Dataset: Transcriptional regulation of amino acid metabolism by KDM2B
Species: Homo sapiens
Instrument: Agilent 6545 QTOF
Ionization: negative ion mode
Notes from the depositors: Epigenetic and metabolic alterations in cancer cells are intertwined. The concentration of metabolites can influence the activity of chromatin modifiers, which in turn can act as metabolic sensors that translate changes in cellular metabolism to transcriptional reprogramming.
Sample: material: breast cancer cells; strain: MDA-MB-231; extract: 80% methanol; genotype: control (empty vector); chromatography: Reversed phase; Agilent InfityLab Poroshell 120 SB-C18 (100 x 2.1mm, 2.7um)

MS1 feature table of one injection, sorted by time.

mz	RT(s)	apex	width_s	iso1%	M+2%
148.9487	66	1.0e5	5	-	-
134.9421	67	2.5e5	3	-	-
593.6044	70	1.7e5	4	-	-
630.5787	70	3.8e5	3	-	-
600.5935	70	3.0e5	5	-	-
379.7422	70	2.7e5	3	-	-
138.9196	70	2.7e5	3	-	-
806.4470	70	2.6e5	3	-	-
634.5226	70	2.4e5	5	-	-
814.3910	70	2.3e5	3	-	-
521.6333	70	2.1e5	5	-	-
407.7135	70	2.1e5	4	-	-
820.4490	70	2.0e5	3	-	-
776.4620	70	2.0e5	3	-	-
534.6473	70	1.7e5	4	-	-
609.5704	70	1.7e5	4	-	-
632.5590	70	1.7e5	4	-	-
672.5539	70	1.6e5	4	-	-
140.9168	70	1.5e5	5	-	-
505.6668	70	1.4e5	5	-	-
308.8013	70	1.0e5	5	-	-
639.5476	70	9.8e4	4	-	-
166.8594	71	3.8e5	6	-	-
513.6465	71	3.8e5	4	-	-
688.5351	71	3.6e5	3	-	-
552.6117	71	3.6e5	4	-	-
686.5392	71	3.6e5	3	-	-
810.3967	71	3.5e5	4	-	-
660.5477	71	3.5e5	5	-	-
290.8551	71	3.5e5	2	-	-
524.6619	71	3.4e5	3	-	-
808.4010	71	3.4e5	3	-	-
802.4552	71	3.2e5	2	-	-
804.4525	71	3.2e5	3	-	-
536.6869	71	3.2e5	4	-	-
493.6541	71	3.2e5	5	-	-
488.6628	71	3.1e5	3	-	-
495.6504	71	3.1e5	4	-	-
546.6234	71	3.0e5	4	-	-
636.5214	71	2.9e5	3	-	-
497.6797	71	2.8e5	6	-	-
380.7411	71	2.7e5	5	-	-
658.5540	71	2.4e5	5	-	-
473.6535	71	2.4e5	3	-	-
601.5854	71	2.4e5	3	-	-
694.4805	71	2.2e5	3	-	-
610.5686	71	2.1e5	4	-	-
836.4212	71	2.1e5	4	-	-
482.6788	71	2.1e5	3	-	-
611.5671	71	2.1e5	3	-	-
692.4841	71	2.0e5	3	-	-
734.4700	71	2.0e5	4	-	-
360.8151	71	2.0e5	2	-	-
696.4766	71	1.9e5	3	-	-
700.5351	71	1.9e5	5	-	-
690.5317	71	1.9e5	3	-	-
356.7772	71	1.9e5	3	-	-
641.5463	71	1.9e5	3	-	-
405.7166	71	1.8e5	5	-	-
424.7183	71	1.7e5	5	-	-
535.6453	71	1.7e5	6	-	-
351.7613	71	1.6e5	4	-	-
818.4493	71	1.5e5	5	-	-
727.4827	71	1.4e5	3	-	-
597.5572	71	1.4e5	3	-	-
103.9586	71	1.4e5	5	-	-
258.8920	71	1.3e5	5	-	-
118.9293	71	1.3e5	3	-	-
413.7360	71	1.2e5	3	-	-
716.5078	71	1.2e5	5	-	-
548.6398	71	1.1e5	3	-	-
300.7490	71	1.1e5	4	-	-
455.6897	72	3.8e5	4	-	-
812.3950	72	3.7e5	3	-	-
702.5340	72	3.5e5	5	-	-
680.5018	72	3.2e5	3	-	-
551.6118	72	3.2e5	4	-	-
557.6361	72	3.2e5	5	-	-
575.6017	72	3.1e5	4	-	-
492.6553	72	3.1e5	3	-	-
790.4298	72	3.1e5	3	-	-
662.5443	72	3.0e5	5	-	-
589.5705	72	3.0e5	2	-	-
581.5907	72	3.0e5	5	-	-
720.5006	72	3.0e5	4	-	-
499.6774	72	2.9e5	5	-	-
426.7126	72	2.9e5	4	-	-
800.4146	72	2.7e5	3	-	-
550.6149	72	2.7e5	4	-	-
615.5928	72	2.6e5	3	-	-
612.5667	72	2.4e5	3	-	-
553.6101	72	2.2e5	4	-	-
633.5579	72	2.1e5	4	-	-
762.4860	72	2.0e5	3	-	-
854.4256	72	2.0e5	3	-	-
441.7181	72	1.9e5	4	-	-
119.9456	72	1.8e5	3	-	-
531.6152	72	1.8e5	3	-	-
659.5419	72	1.7e5	3	-	-
483.6685	72	1.7e5	4	-	-
